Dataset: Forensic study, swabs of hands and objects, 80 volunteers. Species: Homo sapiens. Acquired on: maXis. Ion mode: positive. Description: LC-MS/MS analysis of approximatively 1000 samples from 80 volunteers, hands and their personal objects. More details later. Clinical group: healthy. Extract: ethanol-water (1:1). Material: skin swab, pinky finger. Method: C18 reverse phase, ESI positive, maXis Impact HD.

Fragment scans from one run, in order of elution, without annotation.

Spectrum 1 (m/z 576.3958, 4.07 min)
576.3956 / 100; 574.3699 / 30; 428.4430 / 33; 345.1230 / 35; 337.2236 / 38; 321.2258 / 32; 313.8578 / 30; 280.0804 / 31; 227.1603 / 33; 225.1548 / 30; 203.1289 / 45; 175.1310 / 42; 155.1030 / 30; 131.1004 / 44; 117.0929 / 38; 114.0922 / 29; 103.0770 / 36; 89.0613 / 36

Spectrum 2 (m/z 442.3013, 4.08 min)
442.3011 / 100; 440.2296 / 4; 415.1927 / 5; 335.1803 / 4; 253.1703 / 6; 243.7423 / 5; 203.1074 / 7; 195.0957 / 4; 191.1265 / 5; 191.0668 / 7; 182.1056 / 5; 149.1103 / 5; 147.1025 / 21; 121.0297 / 4; 117.0936 / 4; 103.0747 / 31; 99.0439 / 4; 89.0575 / 5

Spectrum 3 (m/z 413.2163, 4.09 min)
413.2107 / 100; 411.2398 / 21; 411.1883 / 19; 396.2441 / 16; 396.1949 / 20; 371.1786 / 18; 367.1393 / 16; 334.1403 / 19; 324.1792 / 17; 295.2446 / 21; 273.1706 / 23; 257.1025 / 17; 248.1693 / 17; 213.1068 / 18; 179.0230 / 17; 139.0730 / 16; 131.8550 / 15; 123.1149 / 17

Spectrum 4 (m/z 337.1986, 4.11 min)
337.1967 / 100; 335.1754 / 25; 324.2149 / 8; 317.0921 / 8; 299.2167 / 8; 290.8107 / 8; 288.1860 / 10; 257.1682 / 8; 243.1375 / 8; 226.1907 / 9; 215.0744 / 10; 177.0887 / 9; 171.1144 / 9; 157.0888 / 8; 143.0726 / 8; 139.0753 / 8; 119.0868 / 9; 102.0912 / 8

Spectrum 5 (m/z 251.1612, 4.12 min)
251.1596 / 100; 249.1912 / 69; 242.0878 / 54; 235.1653 / 49; 233.1513 / 83; 230.0910 / 47; 221.1042 / 58; 215.1502 / 51; 212.0966 / 64; 201.1816 / 50; 195.1263 / 62; 171.0910 / 49; 165.1321 / 54; 161.0904 / 62; 157.0963 / 62; 153.0932 / 57; 133.1042 / 62; 93.0676 / 57

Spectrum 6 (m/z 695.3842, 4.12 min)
695.3771 / 100; 693.4197 / 23; 692.3286 / 27; 675.0998 / 24; 467.7450 / 22; 465.1667 / 22; 351.1801 / 23; 338.2042 / 22; 315.2695 / 25; 287.1677 / 22; 277.1142 / 22; 276.1983 / 21; 265.1381 / 21; 213.1082 / 22; 212.1969 / 38; 189.0924 / 22; 166.0910 / 32; 156.0863 / 22

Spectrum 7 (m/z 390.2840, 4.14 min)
388.2920 / 51; 373.2838 / 70; 372.2809 / 53; 371.1657 / 74; 355.2669 / 70; 355.2430 / 69; 354.2659 / 65; 336.2542 / 100; 269.1559 / 49; 251.1246 / 68; 245.1340 / 53; 209.1192 / 54; 203.0920 / 52; 193.1628 / 49; 143.0944 / 71; 141.0915 / 57; 131.0822 / 59; 76.0379 / 49

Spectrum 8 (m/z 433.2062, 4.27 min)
433.2072 / 100; 417.2110 / 7; 414.2245 / 14; 413.2093 / 14; 401.2155 / 8; 389.1856 / 13; 245.1403 / 9; 243.1188 / 8; 228.1287 / 13; 227.1286 / 26; 217.1045 / 7; 189.1164 / 9; 187.0931 / 7; 173.0808 / 12; 169.0864 / 8; 155.0701 / 50; 125.0979 / 12; 111.0423 / 9

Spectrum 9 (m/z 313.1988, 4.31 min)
313.1994 / 100; 303.1767 / 20; 296.2318 / 24; 295.2214 / 55; 294.1732 / 22; 279.1758 / 17; 278.2333 / 31; 277.2137 / 42; 259.2072 / 21; 231.1996 / 20; 228.0986 / 19; 211.1402 / 18; 195.1366 / 25; 177.1259 / 22; 163.2088 / 19; 149.0584 / 20; 133.0948 / 29; 121.1027 / 20

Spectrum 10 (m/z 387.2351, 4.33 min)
387.2314 / 100; 385.2231 / 58; 371.2199 / 31; 369.2184 / 47; 352.2416 / 47; 348.2351 / 30; 225.1110 / 30; 221.1747 / 30; 174.1411 / 28; 173.1050 / 34; 161.1013 / 29; 153.0560 / 41; 139.1048 / 32; 125.0945 / 89; 124.0772 / 29; 101.0952 / 30; 101.0593 / 35; 97.1033 / 31

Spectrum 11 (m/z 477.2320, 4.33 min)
477.2316 / 100; 475.2749 / 58; 460.2575 / 24; 459.2625 / 29; 459.2112 / 38; 457.2451 / 26; 389.1827 / 30; 345.1482 / 28; 329.1221 / 25; 261.1316 / 38; 253.1393 / 25; 245.1335 / 38; 231.1265 / 43; 227.1201 / 39; 220.0999 / 27; 196.0823 / 27; 173.0803 / 67; 155.0702 / 66

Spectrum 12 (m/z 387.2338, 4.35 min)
385.1806 / 81; 370.1252 / 70; 350.2039 / 100; 341.1724 / 86; 276.2009 / 68; 266.0964 / 69; 229.1385 / 84; 215.1322 / 76; 193.0570 / 71; 176.1114 / 68; 153.0953 / 68; 149.0541 / 83; 147.1212 / 76; 147.0790 / 67; 127.1091 / 70; 113.0920 / 66; 95.0476 / 65; 91.0543 / 65

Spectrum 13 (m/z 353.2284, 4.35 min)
353.2280 / 100; 351.2137 / 31; 344.1811 / 25; 319.1797 / 18; 319.1548 / 20; 311.6739 / 21; 263.1634 / 22; 247.1331 / 19; 239.1240 / 22; 238.0677 / 26; 229.0633 / 18; 219.1364 / 20; 195.1369 / 19; 183.1071 / 19; 176.1510 / 21; 109.0633 / 17; 107.0836 / 21; 104.0770 / 23

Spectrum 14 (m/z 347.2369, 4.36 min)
328.6713 / 62; 327.2386 / 57; 310.2227 / 71; 277.2183 / 60; 273.1567 / 55; 239.0932 / 66; 238.1308 / 100; 237.0964 / 65; 221.0563 / 58; 214.0838 / 65; 181.1166 / 62; 173.1122 / 75; 165.1231 / 65; 155.0545 / 55; 137.1000 / 65; 135.1136 / 67; 127.1091 / 59; 99.0806 / 96

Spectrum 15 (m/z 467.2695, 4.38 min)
467.2698 / 100; 465.2638 / 33; 452.2539 / 25; 449.2670 / 41; 431.2554 / 39; 430.1228 / 23; 321.0863 / 27; 275.1449 / 25; 249.1437 / 32; 187.1018 / 28; 177.1143 / 29; 161.0699 / 26; 159.1198 / 24; 125.0979 / 23; 124.0817 / 30; 105.0324 / 29; 102.0670 / 25; 97.0276 / 23

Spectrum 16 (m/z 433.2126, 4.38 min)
433.2165 / 100; 399.3286 / 23; 321.8812 / 25; 272.1492 / 27; 260.1762 / 26; 227.1060 / 24; 209.1334 / 23; 205.0910 / 22; 181.0551 / 25; 174.0808 / 23; 173.0803 / 26; 157.0636 / 24; 150.0571 / 24; 143.0913 / 26; 130.0531 / 26; 121.1016 / 23; 114.8535 / 27; 95.0910 / 25

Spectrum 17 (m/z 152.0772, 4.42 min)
141.0741 / 82; 135.0790 / 98; 126.0982 / 68; 125.0946 / 59; 125.0201 / 67; 112.0186 / 89; 111.0738 / 70; 108.0361 / 100; 107.0898 / 77; 105.0711 / 91; 105.0324 / 98; 95.0484 / 18; 93.0685 / 85; 82.0690 / 73; 79.0573 / 92

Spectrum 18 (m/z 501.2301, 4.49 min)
501.2330 / 100; 499.3019 / 15; 499.2698 / 27; 499.2593 / 16; 499.2380 / 20; 483.3627 / 15; 450.3337 / 15; 447.2443 / 15; 376.2582 / 16; 371.2283 / 15; 368.2157 / 16; 328.1744 / 17; 286.1541 / 15; 201.0487 / 17; 173.1248 / 15; 149.1027 / 17; 121.1016 / 15; 99.1222 / 18

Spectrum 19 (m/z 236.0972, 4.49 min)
236.0975 / 100; 224.1142 / 12; 219.1498 / 12; 218.1041 / 21; 209.0486 / 20; 200.1084 / 12; 197.0522 / 14; 189.1086 / 13; 184.0445 / 12; 179.1007 / 12; 178.0664 / 14; 166.0784 / 16; 153.0880 / 14; 149.0566 / 12; 127.1159 / 12; 125.0960 / 20; 102.0649 / 14; 97.0997 / 21

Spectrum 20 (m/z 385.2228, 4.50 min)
385.2216 / 45; 383.2011 / 56; 383.1182 / 39; 366.2195 / 34; 327.1345 / 33; 290.1190 / 36; 282.2459 / 36; 277.1666 / 34; 273.1602 / 34; 264.1481 / 37; 253.1319 / 33; 250.1586 / 36; 245.0693 / 34; 238.0832 / 35; 236.0981 / 100; 227.1232 / 58; 123.1175 / 57; 93.0723 / 38

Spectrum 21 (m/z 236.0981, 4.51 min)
236.1001 / 100; 231.0473 / 32; 229.9970 / 28; 227.0556 / 65; 220.8702 / 25; 202.0590 / 20; 199.0159 / 21; 191.0350 / 21; 189.1042 / 21; 188.9635 / 28; 165.0223 / 20; 162.0097 / 26; 161.0598 / 30; 135.0736 / 20; 125.0968 / 44; 107.0877 / 25; 95.0833 / 25; 83.0841 / 19

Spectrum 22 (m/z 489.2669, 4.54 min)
489.2728 / 82; 487.2977 / 100; 487.2272 / 69; 473.2446 / 49; 471.2478 / 99; 469.2776 / 48; 453.2452 / 66; 301.1524 / 76; 268.1302 / 50; 245.1434 / 79; 229.1565 / 47; 227.1283 / 91; 221.1509 / 77; 217.0696 / 54; 207.1372 / 68; 166.1602 / 49; 119.0871 / 62; 95.0541 / 51

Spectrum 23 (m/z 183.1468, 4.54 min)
183.1472 / 100; 177.9761 / 20; 165.9706 / 14; 165.1304 / 27; 159.9699 / 27; 156.1364 / 46; 143.9939 / 18; 141.9544 / 22; 137.1313 / 14; 137.1034 / 24; 123.0474 / 40; 119.0604 / 27; 113.9593 / 28; 113.0983 / 30; 112.1258 / 13; 97.9737 / 39; 97.0627 / 27; 85.0708 / 30

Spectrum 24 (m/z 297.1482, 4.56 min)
297.1506 / 53; 281.1724 / 43; 280.0901 / 54; 276.1302 / 47; 246.9178 / 42; 244.2015 / 43; 239.0920 / 44; 222.0685 / 42; 196.0959 / 57; 191.1258 / 45; 191.1033 / 61; 186.1134 / 48; 181.1194 / 47; 147.1142 / 47; 133.0626 / 48; 127.1205 / 46; 107.0507 / 100; 84.0819 / 46

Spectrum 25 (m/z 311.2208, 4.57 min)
295.2173 / 100; 294.2169 / 81; 277.0774 / 68; 275.2044 / 89; 274.1468 / 67; 231.2167 / 68; 230.1178 / 95; 217.1870 / 68; 191.0736 / 73; 181.1149 / 68; 167.0713 / 71; 140.1141 / 68; 125.0928 / 66; 123.1115 / 74; 119.0831 / 76; 109.0987 / 69; 99.0451 / 71; 79.0556 / 79

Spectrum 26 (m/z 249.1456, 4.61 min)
249.1425 / 100; 231.1626 / 41; 231.1354 / 29; 228.1140 / 37; 228.0870 / 46; 219.1192 / 32; 211.0411 / 41; 205.2337 / 37; 203.0751 / 33; 195.0596 / 44; 181.0661 / 48; 173.0937 / 38; 171.0363 / 44; 162.9476 / 27; 155.0028 / 31; 123.1139 / 36; 109.0656 / 41; 83.0480 / 33

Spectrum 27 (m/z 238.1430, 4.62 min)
238.1409 / 100; 235.0898 / 13; 228.0988 / 11; 197.0522 / 12; 179.1258 / 14; 178.1229 / 44; 168.1007 / 16; 165.0936 / 13; 163.0688 / 16; 159.1156 / 16; 155.1016 / 11; 149.0591 / 12; 137.0896 / 12; 136.0767 / 12; 123.0741 / 12; 117.0712 / 11; 105.0365 / 14; 78.9584 / 12

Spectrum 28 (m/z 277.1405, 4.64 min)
277.1377 / 100; 261.1764 / 19; 243.1712 / 19; 242.1586 / 23; 234.1429 / 20; 233.1254 / 28; 227.0971 / 20; 224.1053 / 18; 218.1060 / 20; 202.1100 / 22; 163.1378 / 18; 147.1238 / 18; 141.1103 / 20; 129.0914 / 19; 127.0779 / 19; 105.0650 / 36; 94.0684 / 20; 91.0544 / 20

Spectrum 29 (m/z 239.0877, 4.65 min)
239.0870 / 100; 235.0532 / 11; 229.1086 / 10; 221.1156 / 10; 217.1137 / 12; 211.0177 / 11; 208.1227 / 14; 193.1870 / 9; 180.1389 / 9; 178.1244 / 18; 168.0981 / 10; 163.0748 / 11; 149.0906 / 10; 145.1005 / 9; 107.0812 / 9; 105.0446 / 10; 85.0654 / 13; 83.0805 / 10

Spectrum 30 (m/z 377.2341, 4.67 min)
377.2354 / 100; 375.2086 / 20; 373.1239 / 17; 345.2062 / 25; 344.2113 / 16; 337.2505 / 16; 337.0963 / 43; 329.2489 / 18; 325.2188 / 16; 247.1134 / 18; 243.1219 / 21; 195.1250 / 21; 185.1034 / 20; 184.0717 / 19; 181.0714 / 23; 139.0729 / 17; 137.0944 / 21; 97.0101 / 16

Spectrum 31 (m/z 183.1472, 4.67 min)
183.1471 / 65; 181.0655 / 43; 159.9683 / 26; 157.1424 / 35; 156.8048 / 32; 156.1354 / 100; 143.9632 / 34; 141.9545 / 37; 114.0073 / 36; 111.1117 / 47; 97.9719 / 32; 85.0655 / 33

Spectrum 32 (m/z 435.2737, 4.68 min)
415.2370 / 89; 399.2370 / 72; 390.2055 / 75; 386.2808 / 70; 365.8663 / 79; 245.1376 / 76; 225.7722 / 71; 225.0917 / 77; 213.1284 / 75; 164.1246 / 72; 155.0746 / 69; 146.0914 / 97; 136.0861 / 77; 134.1014 / 73; 133.0766 / 71; 125.0648 / 100; 109.1050 / 77; 89.0737 / 75

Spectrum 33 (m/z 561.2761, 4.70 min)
559.3453 / 6; 559.3011 / 5; 499.3260 / 5; 447.2887 / 5; 282.1435 / 9; 281.1401 / 19; 279.2493 / 5; 263.1272 / 12; 209.1136 / 5; 199.1790 / 5; 156.1458 / 19; 155.1429 / 100; 155.1026 / 5; 133.0675 / 5; 124.0863 / 5; 95.0828 / 14; 88.0803 / 5; 76.0899 / 5

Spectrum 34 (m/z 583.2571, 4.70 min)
581.3248 / 16; 580.3975 / 13; 563.3278 / 13; 547.3326 / 11; 429.1963 / 12; 417.3038 / 10; 366.1478 / 11; 362.9899 / 13; 305.1221 / 11; 304.1714 / 14; 304.1281 / 26; 303.1204 / 100; 223.0890 / 10; 221.1462 / 12; 185.7829 / 12; 151.1025 / 13; 148.9873 / 61; 146.0927 / 12

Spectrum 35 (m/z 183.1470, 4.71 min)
183.1494 / 35; 181.1196 / 29; 178.0879 / 25; 177.9845 / 23; 173.0545 / 26; 166.1042 / 21; 166.0863 / 21; 165.0870 / 32; 159.9746 / 33; 157.1437 / 48; 156.1393 / 100; 147.1071 / 28; 129.0148 / 28; 125.0959 / 20; 95.0893 / 22; 85.0692 / 32

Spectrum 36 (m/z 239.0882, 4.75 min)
239.0887 / 100; 229.1238 / 19; 224.1290 / 19; 221.0919 / 18; 219.1189 / 26; 215.0857 / 25; 203.1399 / 17; 200.2012 / 20; 199.1702 / 19; 197.1024 / 17; 179.1557 / 18; 163.0732 / 30; 135.0859 / 17; 127.0420 / 17; 123.0797 / 21; 116.0003 / 18; 104.0932 / 20; 95.0852 / 21

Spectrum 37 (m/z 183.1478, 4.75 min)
183.1460 / 67; 181.0926 / 50; 180.0135 / 46; 166.0860 / 44; 165.1267 / 28; 165.0909 / 32; 162.0017 / 32; 159.9592 / 26; 157.1408 / 44; 156.1376 / 100; 147.1189 / 26; 141.9569 / 34; 125.9799 / 40; 119.0844 / 34; 116.9980 / 38; 113.9583 / 30; 97.9708 / 32; 97.1040 / 36

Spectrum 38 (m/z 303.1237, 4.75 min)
303.1269 / 65; 283.0922 / 52; 277.0806 / 53; 275.1185 / 56; 268.2574 / 61; 268.2053 / 62; 209.1219 / 50; 182.0676 / 52; 170.8307 / 59; 166.9916 / 48; 163.1148 / 66; 157.1557 / 54; 155.1090 / 56; 148.9861 / 100; 144.8707 / 65; 137.0658 / 65; 131.0820 / 53; 127.1137 / 54

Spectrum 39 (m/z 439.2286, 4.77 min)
439.2267 / 100; 437.2588 / 35; 437.2171 / 40; 421.3291 / 28; 403.2073 / 27; 388.1776 / 26; 387.1756 / 29; 383.1942 / 36; 304.2958 / 25; 284.1401 / 28; 270.1525 / 26; 263.0734 / 28; 240.2383 / 33; 230.1208 / 26; 221.1275 / 27; 203.1400 / 42; 171.0829 / 25; 124.0839 / 30

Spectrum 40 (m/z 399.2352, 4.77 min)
399.2404 / 100; 383.2545 / 23; 370.1944 / 23; 355.1020 / 36; 354.2559 / 27; 327.1382 / 23; 300.2763 / 30; 257.0276 / 23; 240.2339 / 35; 237.1548 / 25; 227.1260 / 31; 211.1270 / 25; 211.0958 / 23; 190.1049 / 24; 155.0999 / 30; 139.0704 / 24; 126.8293 / 23; 99.0827 / 25

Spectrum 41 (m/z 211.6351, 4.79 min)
209.1309 / 71; 207.0518 / 18; 200.2267 / 19; 200.1284 / 100; 195.1206 / 23; 191.1212 / 29; 187.1020 / 19; 177.1288 / 22; 166.0939 / 21; 151.1097 / 19; 143.9894 / 19; 142.0139 / 19; 133.1041 / 24; 127.0735 / 36; 125.9823 / 18; 123.0786 / 18; 113.0615 / 28; 84.9519 / 20

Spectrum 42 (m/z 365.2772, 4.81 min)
365.2809 / 100; 363.2852 / 34; 357.1467 / 26; 337.2212 / 26; 331.1307 / 25; 308.2690 / 25; 290.1938 / 26; 269.1244 / 29; 263.1896 / 28; 240.2323 / 32; 230.0817 / 32; 211.0352 / 25; 201.1326 / 26; 196.0992 / 26; 177.0494 / 27; 144.0824 / 33; 109.1071 / 26; 97.9896 / 29

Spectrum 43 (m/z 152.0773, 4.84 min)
150.0773 / 30; 141.0681 / 39; 139.0184 / 26; 138.0237 / 100; 135.0814 / 20; 133.0811 / 28; 133.0100 / 27; 129.0634 / 49; 124.0176 / 24; 120.0604 / 16; 118.0606 / 27; 117.0391 / 26; 116.9594 / 32; 111.1137 / 27; 99.0392 / 28; 98.0013 / 20; 96.0258 / 29; 79.0573 / 20

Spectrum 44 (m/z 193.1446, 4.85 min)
178.0374 / 22; 172.1454 / 21; 161.2088 / 22; 152.0813 / 31; 150.0558 / 37; 143.0581 / 22; 138.1295 / 82; 136.1208 / 28; 135.0479 / 31; 133.0995 / 47; 131.0502 / 35; 125.0669 / 29; 99.0788 / 28; 96.0803 / 21; 88.0410 / 20; 84.0781 / 22; 83.0730 / 100; 82.0667 / 50

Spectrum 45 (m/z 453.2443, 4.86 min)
453.2453 / 100; 451.2615 / 91; 417.2159 / 40; 333.7057 / 28; 325.0880 / 30; 300.7307 / 29; 284.1833 / 28; 273.2322 / 29; 267.1578 / 39; 261.1427 / 31; 244.1390 / 30; 239.0846 / 56; 211.0984 / 43; 193.1288 / 28; 191.0651 / 28; 169.0890 / 33; 107.0815 / 34; 93.0435 / 33

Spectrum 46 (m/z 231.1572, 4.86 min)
223.1092 / 87; 215.1554 / 48; 215.1263 / 54; 211.1041 / 94; 210.1089 / 89; 203.0576 / 70; 201.1077 / 92; 201.0485 / 75; 199.0635 / 100; 190.0882 / 87; 185.1327 / 34; 173.9993 / 70; 171.0671 / 70; 149.0880 / 39; 139.1141 / 82; 133.0190 / 79; 121.1012 / 97; 105.0628 / 34

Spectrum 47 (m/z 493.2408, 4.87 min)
493.2416 / 100; 491.2568 / 69; 475.2530 / 51; 456.2033 / 49; 385.1945 / 50; 333.1575 / 46; 297.2248 / 48; 267.1610 / 46; 248.1404 / 46; 232.2180 / 49; 223.1082 / 81; 193.1205 / 46; 183.0909 / 54; 173.0776 / 49; 156.0983 / 45; 137.1057 / 46; 125.0578 / 53; 109.1256 / 52

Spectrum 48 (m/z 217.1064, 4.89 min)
217.1045 / 100; 204.1042 / 42; 203.0887 / 23; 201.1434 / 38; 199.0831 / 29; 195.0702 / 30; 182.0863 / 26; 175.0893 / 43; 173.1246 / 25; 173.0793 / 73; 172.1582 / 21; 171.1347 / 29; 169.0322 / 24; 155.1039 / 24; 129.0529 / 33; 117.0646 / 21; 110.9250 / 23; 101.0252 / 27

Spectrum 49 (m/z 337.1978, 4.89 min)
337.1996 / 100; 335.1466 / 26; 321.2214 / 37; 318.1682 / 31; 315.1685 / 25; 301.2481 / 31; 294.1449 / 30; 278.1501 / 27; 265.1147 / 36; 265.0824 / 28; 246.0748 / 33; 210.0685 / 27; 209.1303 / 27; 209.0718 / 32; 202.0278 / 31; 167.1096 / 56; 137.0592 / 25; 112.1174 / 30

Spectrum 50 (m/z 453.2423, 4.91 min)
453.2444 / 100; 451.2503 / 14; 436.2499 / 11; 433.2780 / 9; 429.3230 / 8; 361.2489 / 8; 329.1400 / 9; 282.1128 / 9; 257.1324 / 8; 239.0855 / 17; 233.0580 / 8; 229.0964 / 8; 171.0957 / 8; 159.0453 / 8; 153.0879 / 8; 135.1159 / 8; 119.0864 / 8; 99.0430 / 8

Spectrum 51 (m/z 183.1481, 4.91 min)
183.1451 / 100; 177.9841 / 28; 169.0994 / 42; 165.0934 / 42; 162.0198 / 47; 157.1461 / 68; 157.0136 / 42; 156.1572 / 46; 156.1360 / 90; 147.1140 / 41; 143.9939 / 56; 141.9663 / 43; 140.9945 / 50; 126.0579 / 39; 113.9604 / 61; 109.1050 / 39; 98.0701 / 44; 95.0852 / 78

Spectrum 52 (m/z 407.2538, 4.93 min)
407.2535 / 100; 405.2607 / 44; 401.1500 / 35; 383.1702 / 45; 371.2199 / 37; 355.2366 / 40; 353.2631 / 33; 347.6715 / 34; 290.1223 / 31; 281.0622 / 32; 279.2090 / 32; 278.8868 / 33; 236.1058 / 33; 193.1123 / 30; 189.0810 / 32; 187.1344 / 45; 187.0637 / 32; 107.0486 / 33

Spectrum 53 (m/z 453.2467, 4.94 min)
451.2593 / 100; 451.2112 / 74; 435.2211 / 49; 396.2004 / 48; 395.2513 / 47; 366.1510 / 50; 339.2352 / 51; 315.1616 / 57; 269.1665 / 46; 268.1076 / 49; 260.0960 / 50; 239.1272 / 68; 238.1302 / 57; 210.1119 / 49; 175.1525 / 67; 165.0858 / 50; 141.0851 / 46; 119.0345 / 65

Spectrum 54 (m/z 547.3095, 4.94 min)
545.3430 / 77; 545.3087 / 67; 387.2205 / 65; 359.1984 / 77; 341.1874 / 100; 269.2154 / 55; 262.1036 / 52; 245.1319 / 57; 232.1152 / 52; 227.1259 / 65; 221.0682 / 53; 215.1410 / 54; 213.1055 / 96; 203.0719 / 67; 173.1038 / 52; 171.1348 / 91; 133.0856 / 78; 82.0599 / 54

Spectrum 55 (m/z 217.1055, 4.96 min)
217.1037 / 100; 204.1130 / 29; 203.0919 / 25; 199.1339 / 28; 198.1029 / 20; 185.0979 / 22; 174.0849 / 26; 173.0858 / 22; 173.0569 / 19; 167.0405 / 22; 162.0934 / 27; 160.0624 / 29; 155.0681 / 50; 144.0823 / 19; 143.1080 / 21; 133.9931 / 22; 111.0341 / 22; 107.0837 / 23

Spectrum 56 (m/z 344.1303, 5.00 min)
344.1279 / 97; 322.1184 / 14; 273.0646 / 16; 254.2484 / 21; 251.0818 / 26; 241.2358 / 17; 240.2315 / 100; 231.1533 / 11; 199.0918 / 19; 183.1719 / 15; 181.0606 / 19; 164.1652 / 11; 155.0721 / 46; 143.0843 / 11; 143.0652 / 11; 134.0529 / 11; 111.1116 / 11; 111.0425 / 13

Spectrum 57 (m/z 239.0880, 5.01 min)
239.0876 / 100; 230.0485 / 16; 222.1575 / 10; 217.1549 / 10; 195.1677 / 10; 185.1330 / 11; 178.1276 / 19; 165.1268 / 12; 163.0769 / 9; 123.1138 / 12; 117.0454 / 15; 115.0496 / 17; 109.0385 / 18; 105.0365 / 28; 81.0654 / 8

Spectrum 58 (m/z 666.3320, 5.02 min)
666.3407 / 100; 663.4002 / 71; 649.2918 / 67; 409.2054 / 43; 391.1834 / 30; 357.0266 / 30; 353.2299 / 46; 351.2842 / 38; 333.1705 / 30; 301.8287 / 39; 272.2643 / 31; 235.1053 / 30; 218.1122 / 31; 217.1089 / 46; 191.1013 / 33; 173.0852 / 35; 155.0730 / 40; 103.0778 / 30

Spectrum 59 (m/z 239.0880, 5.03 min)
239.0864 / 100; 227.0943 / 16; 222.1902 / 18; 217.1002 / 21; 211.2010 / 18; 206.1118 / 18; 192.1387 / 12; 191.1453 / 17; 181.0795 / 19; 177.1606 / 12; 166.0197 / 14; 164.0354 / 16; 151.1489 / 17; 151.1250 / 17; 137.0734 / 11; 99.1145 / 16; 97.0630 / 18; 95.0892 / 18

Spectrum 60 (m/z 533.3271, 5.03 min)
533.3283 / 100; 531.3619 / 97; 531.3244 / 51; 494.3646 / 48; 417.2280 / 51; 377.2735 / 56; 355.2185 / 59; 347.2052 / 48; 328.1460 / 47; 323.1847 / 48; 261.1137 / 46; 253.1670 / 56; 249.0687 / 55; 227.1298 / 59; 203.1175 / 48; 185.0854 / 46; 172.1012 / 52; 143.1082 / 51

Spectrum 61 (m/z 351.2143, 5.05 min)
351.2115 / 100; 349.2002 / 27; 335.2528 / 25; 331.2031 / 25; 327.2283 / 25; 327.1420 / 27; 319.0752 / 34; 314.2522 / 23; 299.0961 / 32; 283.1694 / 27; 241.1637 / 23; 224.1055 / 25; 201.0517 / 29; 195.1761 / 26; 170.9946 / 26; 133.0972 / 24; 117.0908 / 27; 91.0564 / 40

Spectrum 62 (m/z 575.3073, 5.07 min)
557.3081 / 46; 557.3017 / 31; 557.2632 / 34; 540.3328 / 31; 539.2867 / 36; 538.4030 / 33; 441.0265 / 31; 415.2296 / 47; 387.2039 / 60; 325.1355 / 33; 283.1061 / 58; 277.1493 / 41; 242.1311 / 39; 231.1304 / 32; 228.1331 / 38; 227.1281 / 100; 210.1123 / 31; 121.0996 / 36

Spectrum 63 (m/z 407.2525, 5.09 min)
407.2576 / 100; 405.2703 / 10; 390.2991 / 8; 389.2445 / 41; 275.1487 / 9; 257.1172 / 8; 227.1124 / 8; 225.1783 / 7; 201.0914 / 13; 134.1129 / 10; 129.0532 / 10; 126.0337 / 8; 121.0379 / 17; 111.0528 / 7; 109.1030 / 7; 101.0593 / 8; 99.0769 / 9; 93.0737 / 13

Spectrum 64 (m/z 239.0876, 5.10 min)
239.0875 / 100; 223.1850 / 12; 217.0936 / 16; 211.1249 / 10; 199.1089 / 12; 181.1143 / 12; 178.1251 / 12; 164.0737 / 12; 163.1075 / 12; 163.0669 / 9; 155.0688 / 11; 147.1156 / 11; 139.0331 / 14; 135.0723 / 11; 118.0888 / 9; 113.1367 / 15; 111.0803 / 12; 108.9307 / 15

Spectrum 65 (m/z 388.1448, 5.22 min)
383.1390 / 42; 366.1266 / 39; 365.1296 / 100; 357.1274 / 19; 348.1238 / 20; 347.1138 / 38; 331.1570 / 27; 331.1371 / 19; 318.6579 / 21; 318.1932 / 23; 293.1529 / 25; 275.1521 / 67; 273.1962 / 19; 257.1429 / 95; 239.1320 / 33; 230.1478 / 21; 169.1253 / 21; 165.0871 / 18

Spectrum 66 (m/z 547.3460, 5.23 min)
547.3417 / 38; 529.3434 / 42; 511.3471 / 34; 511.3160 / 34; 421.2634 / 36; 387.2364 / 100; 371.2333 / 36; 349.1519 / 40; 312.0881 / 37; 294.1791 / 36; 232.2514 / 34; 230.2480 / 55; 189.0632 / 34; 183.1055 / 35; 181.0497 / 34; 137.1329 / 36; 87.0384 / 34; 83.0877 / 34

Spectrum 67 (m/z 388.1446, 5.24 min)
384.1185 / 24; 383.1368 / 52; 366.1364 / 23; 365.1280 / 100; 356.1288 / 15; 347.1165 / 29; 331.1627 / 21; 279.2221 / 15; 276.1643 / 33; 275.1486 / 47; 257.1418 / 47; 256.9018 / 17; 239.1308 / 19; 225.1133 / 16; 185.1165 / 18; 160.0952 / 23; 107.1021 / 16; 95.0503 / 25

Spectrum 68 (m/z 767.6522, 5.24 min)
730.0496 / 15; 612.3293 / 14; 515.7662 / 16; 469.1938 / 15; 460.4795 / 23; 460.3398 / 15; 459.4853 / 45; 454.2058 / 16; 414.2101 / 15; 231.2495 / 26; 230.2466 / 100; 213.1134 / 14; 197.0995 / 15; 193.1371 / 15; 184.0983 / 15; 159.0804 / 18; 118.9043 / 19; 109.0695 / 14

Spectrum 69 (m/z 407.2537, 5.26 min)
407.2499 / 100; 404.2855 / 35; 391.6985 / 30; 389.2560 / 67; 389.2263 / 29; 383.1395 / 62; 377.1793 / 30; 373.0951 / 44; 366.1416 / 36; 365.1352 / 47; 323.1555 / 39; 311.2074 / 29; 243.1679 / 33; 203.1512 / 37; 175.1209 / 35; 137.0932 / 35; 130.0938 / 32; 121.0430 / 57

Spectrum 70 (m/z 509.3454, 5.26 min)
475.3716 / 64; 450.2871 / 50; 365.2120 / 37; 313.2043 / 47; 295.1449 / 42; 292.2152 / 38; 269.2056 / 41; 269.1045 / 40; 205.1223 / 46; 189.1794 / 38; 183.1732 / 100; 157.0921 / 44; 145.1029 / 71; 143.1008 / 47; 139.0774 / 45; 125.0969 / 81; 107.0877 / 40; 89.0585 / 41

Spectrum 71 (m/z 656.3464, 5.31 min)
654.2855 / 23; 653.3229 / 28; 636.3940 / 19; 533.3074 / 20; 383.1382 / 45; 365.1293 / 81; 355.1989 / 31; 353.1432 / 24; 331.1511 / 100; 328.2101 / 23; 239.1316 / 26; 225.1478 / 19; 205.1222 / 19; 182.9550 / 21; 177.1232 / 19; 157.0833 / 19; 148.9880 / 30; 123.0805 / 48

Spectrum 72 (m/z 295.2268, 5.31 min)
279.2375 / 100; 279.1914 / 40; 277.2101 / 50; 276.1513 / 39; 259.1189 / 40; 241.1632 / 45; 240.1856 / 44; 233.2242 / 67; 223.1610 / 38; 193.1674 / 56; 193.1177 / 41; 177.0888 / 44; 165.1214 / 48; 151.1082 / 40; 141.1219 / 44; 123.0099 / 46; 105.0730 / 39; 97.0647 / 48

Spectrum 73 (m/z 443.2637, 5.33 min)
443.2679 / 78; 441.3756 / 61; 441.2001 / 70; 440.2737 / 62; 427.2759 / 62; 404.1090 / 100; 399.1019 / 79; 377.1874 / 73; 311.1824 / 67; 272.1979 / 61; 269.2117 / 68; 243.1149 / 62; 239.1053 / 74; 201.1667 / 63; 169.1070 / 62; 145.1050 / 76; 125.0982 / 63; 101.0631 / 65

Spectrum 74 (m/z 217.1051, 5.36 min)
217.1017 / 100; 199.1035 / 26; 195.1171 / 40; 181.1216 / 27; 173.0799 / 16; 134.0594 / 22; 129.1227 / 32; 129.0504 / 26; 126.8603 / 22; 123.0296 / 25; 121.0969 / 22; 96.0898 / 20
